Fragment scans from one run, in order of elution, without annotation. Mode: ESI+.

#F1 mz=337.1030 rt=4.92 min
80.945|141; 97.933|400; 111.119|289; 132.987|393; 170.189|319; 223.122|370; 257.151|274; 265.221|355; 277.153|363; 291.227|415; 295.914|355; 297.939|185; 303.153|467; 335.194|415; 335.200|252; 337.100|1000

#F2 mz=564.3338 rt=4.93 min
83.050|474; 97.066|448; 125.100|440; 172.095|431; 189.111|379; 227.126|371; 227.147|354; 228.133|422; 245.084|431; 266.168|379; 279.060|405; 283.099|414; 338.242|578; 341.185|388; 360.886|569; 369.200|354; 369.238|457; 387.204|440; 405.225|414; 409.246|362; 424.077|500; 425.273|698; 511.291|379; 512.269|388; 515.258|396; 529.293|1000; 558.209|509; 562.261|396

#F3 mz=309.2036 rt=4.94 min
107.046|268; 123.078|402; 130.040|317; 131.048|360; 133.062|341; 137.062|305; 145.102|268; 159.921|341; 161.062|341; 162.067|671; 163.071|268; 163.150|354; 165.131|311; 175.075|1000; 176.071|305; 179.086|348; 188.079|415; 189.092|274; 191.066|299; 193.124|268; 195.082|317; 207.075|335; 215.098|274; 221.061|280; 235.073|335; 249.130|317; 255.106|317; 309.202|341

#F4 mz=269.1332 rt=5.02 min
80.951|333; 98.985|208; 136.082|164; 149.058|155; 168.110|203; 194.164|188; 198.999|155; 224.949|309; 248.020|242; 267.164|164; 269.134|1000

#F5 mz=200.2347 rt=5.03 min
99.080|404; 172.703|44; 183.136|544; 200.238|1000

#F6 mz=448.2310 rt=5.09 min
105.072|150; 107.087|210; 123.039|183; 129.055|206; 133.066|798; 134.068|157; 231.121|176; 231.923|165; 235.088|285; 251.120|180; 273.170|412; 274.953|176; 279.119|180; 290.885|161; 293.035|120; 293.083|169; 293.198|191; 294.773|198; 297.128|1000; 318.088|232; 332.907|240; 365.207|157; 385.268|146; 405.061|142; 422.833|161; 428.233|157; 432.204|183; 433.296|161

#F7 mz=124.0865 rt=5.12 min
88.024|500; 124.087|1000

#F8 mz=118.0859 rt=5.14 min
89.267|169; 118.086|1000

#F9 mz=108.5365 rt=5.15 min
98.514|1000

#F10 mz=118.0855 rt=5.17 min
118.085|1000; 118.276|164

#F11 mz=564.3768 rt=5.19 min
93.067|329; 97.103|380; 104.997|367; 113.053|361; 121.066|361; 125.091|405; 143.108|348; 163.111|342; 197.088|361; 231.175|367; 241.168|329; 246.142|329; 269.169|374; 290.180|348; 341.191|354; 369.221|1000; 371.253|392; 387.235|696; 388.230|626; 451.225|335; 491.268|374; 498.894|380; 511.314|323; 529.349|430; 532.339|323; 545.282|329; 547.354|620; 549.341|329

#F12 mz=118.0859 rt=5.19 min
114.416|188; 118.085|1000

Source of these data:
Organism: Homo sapiens
MS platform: maXis
Study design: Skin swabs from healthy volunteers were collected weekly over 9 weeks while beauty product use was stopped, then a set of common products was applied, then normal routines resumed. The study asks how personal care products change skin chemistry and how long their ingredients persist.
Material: skin swab, Foot
Time: week 0.5
Clinical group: healthy
Treatment: personal products before study
Method: C18 positive ESI, maXis Q-TOF
Data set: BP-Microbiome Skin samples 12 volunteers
